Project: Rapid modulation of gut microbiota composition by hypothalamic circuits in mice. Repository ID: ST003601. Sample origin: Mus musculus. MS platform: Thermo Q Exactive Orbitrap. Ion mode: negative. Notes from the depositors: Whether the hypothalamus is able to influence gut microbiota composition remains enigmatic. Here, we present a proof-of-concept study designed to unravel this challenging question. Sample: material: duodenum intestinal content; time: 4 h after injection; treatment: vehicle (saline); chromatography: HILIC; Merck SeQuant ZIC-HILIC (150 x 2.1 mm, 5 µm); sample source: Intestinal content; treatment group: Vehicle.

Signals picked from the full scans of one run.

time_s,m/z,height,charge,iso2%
958,326.904,4.9e4,-,-
958,270.992,3.8e4,-,-
958,183.005,3.4e4,-,-
961,258.182,1.3e5,-,-
965,243.062,3.4e4,-,-
968,90.982,3.1e5,-,-
968,148.045,1.8e5,-,-
968,228.999,1.6e5,-,-
968,126.021,1.0e5,-,-
968,63.993,7.0e4,-,-
968,162.078,5.2e4,-,-
968,153.032,5.1e4,-,-
968,115.016,4.3e4,-,-
968,155.000,3.4e4,-,-
968,144.047,3.0e4,-,-
971,226.070,5.8e5,-,-
971,309.132,5.1e5,-,-
971,222.050,4.4e5,-,-
971,239.040,4.0e5,-,-
971,318.143,3.1e5,-,-
971,91.027,2.5e5,-,-
971,331.114,2.3e5,-,-
971,340.125,2.2e5,-,-
971,190.040,1.9e5,-,-
971,155.060,1.7e5,-,-
971,231.061,1.7e5,-,-
971,162.071,1.6e5,-,-
971,212.022,1.2e5,-,-
971,134.019,9.1e4,-,-
971,274.012,7.7e4,-,-
971,137.037,7.2e4,-,-
971,199.051,6.8e4,-,-
971,227.067,5.2e4,-,-
971,325.239,4.7e4,-,-
971,274.021,4.7e4,-,-
971,271.227,3.6e4,-,-
971,172.099,3.2e4,-,-
971,220.963,3.1e4,-,-
974,248.051,1.1e5,-,-
974,290.037,8.0e4,-,-
974,196.055,5.6e4,-,-
974,307.028,4.3e4,-,-
974,136.053,4.0e4,-,-
974,221.032,3.7e4,-,-
974,243.010,3.2e4,-,-
977,130.089,5.5e5,-,-
977,88.041,1.5e5,-,-
977,116.073,1.0e5,-,-
977,114.057,7.8e4,-,-
977,74.025,4.2e4,-,-
977,191.057,2.8e4,-,-
977,450.286,2.6e4,-,-
981,181.073,1.6e5,-,-
981,91.022,8.0e4,-,-
981,248.960,5.9e4,-,-
981,116.909,4.7e4,-,-
981,215.033,4.0e4,-,-
981,165.057,3.8e4,-,-
981,206.068,3.5e4,-,-
981,114.021,3.3e4,-,-
981,183.056,2.6e4,-,-
984,224.078,1.9e5,-,-
984,224.042,1.7e5,-,-
984,197.023,1.0e5,-,-
984,99.010,8.0e4,-,-
984,146.029,5.1e4,-,-
984,304.236,3.3e4,-,-
987,71.014,2.5e5,-,-
987,185.013,7.3e4,-,-
987,299.097,6.3e4,-,-
987,194.083,5.1e4,-,-
987,85.030,5.0e4,-,-
987,91.032,3.6e4,-,-
990,219.110,5.2e5,-,-
990,241.092,5.1e5,-,-
990,183.114,4.4e5,-,-
990,131.084,2.7e5,-,-
990,236.100,2.5e5,-,-
990,273.020,2.5e5,-,-
990,533.105,1.9e5,-,-
990,258.082,1.6e5,-,-
990,209.082,1.3e5,-,-
990,309.079,8.1e4,-,-
990,174.102,7.9e4,-,-
990,269.088,5.2e4,-,-
990,185.058,5.0e4,-,-
990,159.079,4.8e4,-,-
990,169.063,3.6e4,-,-
990,172.063,3.4e4,-,-
993,87.009,5.7e5,-,-
993,126.032,1.2e5,-,-
993,91.020,7.7e4,-,-
993,255.010,5.9e4,-,-
993,182.923,2.8e4,-,-
997,75.009,5.7e5,-,-
997,135.033,5.3e5,-,-
997,116.037,2.1e5,-,-
997,227.078,1.3e5,-,-
997,141.021,9.0e4,-,-
997,132.068,5.5e4,-,-
